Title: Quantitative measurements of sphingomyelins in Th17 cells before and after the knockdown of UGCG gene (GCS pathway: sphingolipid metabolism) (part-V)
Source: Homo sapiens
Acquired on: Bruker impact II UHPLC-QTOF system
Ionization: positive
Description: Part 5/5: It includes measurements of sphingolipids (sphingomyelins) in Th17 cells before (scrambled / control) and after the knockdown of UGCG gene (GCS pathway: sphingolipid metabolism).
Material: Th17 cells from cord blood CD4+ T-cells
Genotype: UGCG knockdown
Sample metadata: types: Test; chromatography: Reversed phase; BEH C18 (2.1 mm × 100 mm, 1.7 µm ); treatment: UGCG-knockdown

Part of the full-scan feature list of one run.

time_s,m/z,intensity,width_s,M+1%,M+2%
281,794.551,8.6e2,9,107,-
281,532.338,7.2e2,5,42,67
282,569.377,4.6e3,8,38,19
282,573.364,7.6e2,5,-,-
282,438.302,7.2e2,14,-,-
282,471.283,1.6e3,12,-,-
282,1159.668,1.4e3,4,59,-
282,433.328,1.3e3,10,34,-
282,565.352,7.1e2,60,-,-
282,425.244,6.9e2,5,-,-
283,307.031,1.9e3,8,-,-
283,404.378,9.1e2,6,-,-
283,529.387,8.2e2,5,-,-
283,427.242,6.9e2,8,-,-
283,573.123,6.9e2,3,-,-
283,552.193,4.6e3,4,56,34
283,371.098,2.2e3,5,41,29
283,772.538,1.1e3,10,111,-
284,612.159,4.0e3,6,61,44
284,425.298,7.0e2,5,-,-
284,472.287,6.9e2,10,-,-
284,464.427,3.3e3,4,29,-
284,447.401,1.1e3,4,40,-
285,797.157,1.6e3,4,73,73
285,682.578,1.2e3,6,45,-
285,246.129,7.4e2,28,-,-
285,469.389,7.1e2,79,-,-
285,688.426,1.3e3,5,45,-
285,672.453,7.0e2,6,57,-
286,750.525,1.2e3,9,80,-
286,270.313,8.0e2,47,-,-
286,385.342,7.7e2,12,-,-
286,708.557,7.0e2,5,-,-
287,301.138,2.8e3,160,-,-
287,613.418,4.9e3,5,44,19
287,483.358,1.0e3,5,-,-
287,729.014,9.8e2,8,-,-
287,384.331,8.0e2,7,-,-
288,597.445,1.1e3,7,61,-
288,467.382,9.0e2,5,-,-
288,289.036,7.3e2,18,-,-
288,462.423,9.7e2,6,-,-
288,592.489,9.0e2,6,-,-
288,430.910,7.2e2,11,-,-
289,420.401,2.3e3,5,30,-
289,745.580,2.0e3,6,-,-
289,703.534,6.9e2,44,-,-
290,461.417,1.6e3,6,-,-
290,478.443,1.2e3,6,38,-
290,706.499,1.1e3,9,69,-
290,579.376,1.1e3,7,57,-
290,952.686,8.4e2,5,61,-
291,776.574,2.8e3,7,47,-
291,740.619,1.1e3,5,-,-
291,746.581,8.3e2,5,-,-
291,698.469,7.1e2,8,-,-
291,774.559,2.0e3,12,-,-
291,490.229,1.5e3,4,44,-
291,581.394,1.1e3,5,29,-
291,362.923,8.4e2,137,-,-
291,662.793,7.2e2,7,-,-
292,359.349,2.1e3,5,-,-
292,381.332,1.1e3,5,-,-
292,376.375,9.5e2,4,-,-
292,397.305,9.1e2,5,-,-
292,714.443,8.4e2,12,-,-
292,550.383,9.8e2,5,57,-
292,684.487,9.1e2,11,62,-
293,317.112,2.3e3,158,-,-
293,553.403,1.6e3,6,35,-
293,548.448,8.2e2,4,-,-
293,666.430,7.1e2,15,-,-
293,294.936,1.2e3,30,-,-
293,775.563,1.1e3,13,-,-
293,703.385,9.6e2,3,50,-
294,703.505,2.4e3,11,-,-
294,580.511,9.6e2,6,-,-
294,648.118,9.1e2,6,71,-
294,750.559,7.2e2,6,51,-
295,908.659,1.0e3,4,40,-
295,662.469,9.0e2,8,49,-
295,653.468,7.2e2,6,-,-
296,647.783,1.0e3,6,-,-
296,633.109,9.7e2,6,97,-
296,483.448,9.6e2,5,-,-
296,521.404,7.2e2,4,-,-
297,702.502,4.6e3,11,-,-
297,822.616,1.6e3,5,52,-
297,724.500,7.7e2,10,-,-
297,730.526,7.3e2,8,-,-
297,221.859,7.1e2,72,-,-
297,505.429,7.1e2,4,-,-
297,865.600,8.8e2,8,56,-
297,627.434,7.1e2,6,-,-
298,536.485,2.8e3,6,51,-
298,388.250,7.9e2,135,-,-
298,307.031,1.9e3,4,-,-
298,1231.726,1.8e3,5,70,44
298,604.427,7.7e2,6,-,-
298,864.634,7.4e2,5,-,-
299,631.454,7.0e2,6,-,-
299,728.518,2.1e3,14,50,-
299,618.435,9.7e2,9,87,-
299,614.422,6.8e2,4,-,-
300,440.295,1.5e3,4,-,-
300,896.619,1.0e3,9,-,-
300,577.418,9.2e2,6,49,-
300,427.375,1.9e3,5,32,-
300,465.330,1.9e3,5,43,-
300,456.269,1.8e3,5,-,-
300,449.356,1.4e3,5,-,-
300,310.910,9.4e2,56,-,-
300,649.316,7.8e2,5,-,-
300,777.594,7.4e2,2,-,-
300,843.587,7.3e2,13,-,-
300,500.361,7.1e2,4,-,-
301,593.393,3.3e3,5,38,-
301,383.328,2.8e3,7,41,-
301,589.082,1.2e3,6,-,-
301,362.923,8.4e2,137,-,-
301,665.490,7.5e2,5,52,-
301,397.412,3.2e3,5,23,-
301,435.367,1.6e3,5,36,-
301,609.440,1.3e3,6,62,-
301,897.121,7.8e2,9,73,-
301,638.552,7.8e2,7,-,-
301,690.500,7.6e2,13,-,-
301,821.575,6.9e2,10,57,-
302,595.408,2.2e3,5,53,33
302,875.107,1.1e3,6,58,-
302,603.758,9.2e2,7,109,-
302,679.447,7.4e2,3,-,-
302,695.151,6.8e2,7,152,-
302,589.416,1.1e3,7,-,-
302,664.486,9.4e2,7,-,-
303,717.400,1.5e3,5,50,-
303,447.265,3.9e3,5,31,52
303,716.225,1.5e3,4,-,-
303,717.225,1.2e3,4,57,-
303,874.606,1.2e3,8,-,-
303,239.887,8.7e2,111,-,-
303,241.885,8.5e2,76,-,-
303,822.077,7.2e2,12,-,-
304,852.594,1.4e3,8,51,-
304,814.593,1.2e3,5,77,-
304,439.377,9.2e2,16,-,-
304,574.408,7.7e2,8,110,-
304,550.291,2.5e3,4,32,55
304,636.492,1.2e3,5,-,-
304,307.188,1.2e3,5,-,-
304,593.155,9.4e2,4,54,48
305,719.565,1.2e3,6,54,-
305,594.526,2.6e3,7,43,-
305,425.360,2.3e3,13,-,-
305,853.095,1.3e3,7,55,-
305,680.474,1.1e3,9,91,-
305,587.428,1.0e3,6,64,-
305,666.468,8.1e2,8,-,-
305,465.319,7.9e2,5,-,-
306,702.531,7.7e2,4,-,-
306,830.581,1.6e3,7,81,-
307,464.318,1.4e3,10,-,-
307,281.208,9.8e2,12,-,-
307,565.415,9.8e2,8,-,-
307,831.582,9.7e2,7,-,-
307,507.320,6.9e2,11,-,-
307,414.427,1.0e3,5,43,-
307,717.550,9.5e2,7,54,-
307,426.363,8.6e2,10,-,-
307,479.479,7.2e2,7,-,-
308,641.450,1.3e3,6,41,-
308,665.800,9.1e2,7,106,-
308,716.518,8.4e2,10,-,-
308,463.315,3.8e3,12,-,-
308,809.068,1.4e3,7,-,-
308,499.312,8.8e2,43,-,-
309,479.367,1.2e3,6,-,-
309,651.124,1.0e3,8,111,-
309,805.609,8.7e2,9,-,-
309,528.307,7.1e2,13,-,-
309,495.341,3.8e3,5,41,16
309,366.370,2.5e3,4,27,-
309,404.325,1.0e3,4,-,-
309,505.383,9.3e2,7,-,-
309,639.447,9.0e2,5,-,-
309,428.291,8.3e2,4,-,-
310,257.245,1.3e3,4,-,-
310,809.570,1.1e3,9,-,-
310,623.474,8.5e2,4,-,-
310,388.352,8.3e2,3,-,-
310,537.438,6.9e2,10,-,-
310,800.568,7.6e2,10,-,-
311,652.567,1.8e3,6,42,-
311,786.554,1.6e3,10,92,-
311,383.347,1.0e3,7,-,-
311,946.154,8.8e2,9,-,-
311,344.225,7.6e2,78,-,-
311,777.549,7.1e2,3,62,-
311,551.453,6.8e2,9,-,-
311,866.645,6.8e2,4,54,-
